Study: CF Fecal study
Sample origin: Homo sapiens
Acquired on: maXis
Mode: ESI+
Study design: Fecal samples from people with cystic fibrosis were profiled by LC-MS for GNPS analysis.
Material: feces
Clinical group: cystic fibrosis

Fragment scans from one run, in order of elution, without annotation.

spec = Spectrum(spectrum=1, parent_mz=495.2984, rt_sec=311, peakList={133.086: 403, 145.050: 1000, 177.112: 245, 221.137: 249, 243.151: 154, 295.690: 147, 428.262: 221, 436.775: 362, 437.275: 214, 477.778: 356, 478.279: 190, 486.783: 355, 487.284: 178, 495.297: 449})

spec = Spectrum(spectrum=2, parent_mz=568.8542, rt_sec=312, peakList={102.067: 127, 124.080: 143, 133.086: 780, 177.111: 700, 199.125: 183, 221.139: 390, 243.150: 166, 265.165: 243, 295.690: 221, 317.705: 124, 397.240: 127, 560.338: 353, 560.841: 130, 568.853: 1000})

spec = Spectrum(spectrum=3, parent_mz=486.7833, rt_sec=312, peakList={133.085: 496, 145.050: 1000, 177.111: 619, 199.123: 214, 221.137: 435, 233.105: 146, 243.150: 463, 265.164: 285, 277.129: 147, 353.214: 167, 428.262: 207, 428.763: 152, 436.776: 233, 480.803: 200})

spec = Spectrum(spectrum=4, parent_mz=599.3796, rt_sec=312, peakList={102.067: 52, 124.080: 57, 133.086: 198, 146.093: 30, 155.098: 33, 177.111: 123, 221.138: 47, 582.353: 55, 582.856: 39, 590.868: 637, 591.369: 377, 591.870: 111, 592.374: 41, 599.382: 1000})

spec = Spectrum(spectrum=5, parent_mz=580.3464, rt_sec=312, peakList={102.066: 120, 124.080: 97, 133.085: 470, 177.112: 256, 221.138: 164, 560.339: 139, 560.841: 92, 568.854: 863, 569.356: 627, 569.857: 408, 577.368: 1000, 577.869: 653, 578.370: 476, 580.344: 113})

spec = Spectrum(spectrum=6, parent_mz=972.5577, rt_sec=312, peakList={99.043: 123, 131.071: 91, 133.085: 219, 145.049: 568, 146.051: 76, 175.091: 46, 177.113: 54, 189.070: 122, 233.102: 67, 277.129: 71, 972.556: 1000})

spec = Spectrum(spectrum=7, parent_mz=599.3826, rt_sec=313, peakList={102.068: 98, 124.080: 84, 133.087: 378, 146.093: 40, 155.098: 48, 177.112: 186, 221.138: 59, 582.354: 71, 582.854: 32, 590.868: 800, 591.369: 509, 591.870: 158, 592.370: 46, 599.382: 1000})

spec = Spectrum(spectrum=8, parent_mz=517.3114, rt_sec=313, peakList={102.067: 117, 124.080: 127, 133.086: 349, 145.050: 1000, 177.112: 185, 221.138: 134, 450.274: 118, 458.789: 326, 459.290: 180, 499.791: 304, 500.293: 180, 508.796: 382, 509.297: 276, 517.310: 824})

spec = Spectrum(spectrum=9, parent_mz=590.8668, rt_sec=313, peakList={102.066: 181, 124.080: 152, 133.086: 772, 155.099: 220, 177.112: 518, 199.123: 153, 221.137: 435, 243.150: 196, 265.163: 141, 295.689: 267, 353.213: 147, 582.351: 248, 582.854: 222, 590.866: 1000})

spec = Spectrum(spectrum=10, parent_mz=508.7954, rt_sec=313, peakList={102.066: 176, 133.085: 395, 145.049: 1000, 146.052: 117, 177.112: 354, 199.125: 247, 221.138: 377, 243.151: 177, 265.165: 218, 450.276: 165, 458.787: 221, 459.288: 124, 499.788: 146, 502.818: 179})

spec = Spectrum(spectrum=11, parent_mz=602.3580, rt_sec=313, peakList={102.067: 78, 124.080: 64, 133.086: 346, 177.112: 165, 221.137: 68, 582.354: 58, 590.867: 626, 591.368: 364, 591.871: 270, 592.371: 68, 599.381: 1000, 599.882: 637, 600.384: 450, 602.360: 74})

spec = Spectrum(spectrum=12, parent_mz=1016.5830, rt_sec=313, peakList={99.042: 50, 101.025: 32, 133.085: 276, 134.089: 59, 145.049: 489, 171.065: 66, 175.092: 56, 177.111: 34, 189.075: 74, 233.102: 174, 277.128: 62, 321.158: 40, 999.545: 41, 1016.585: 1000})
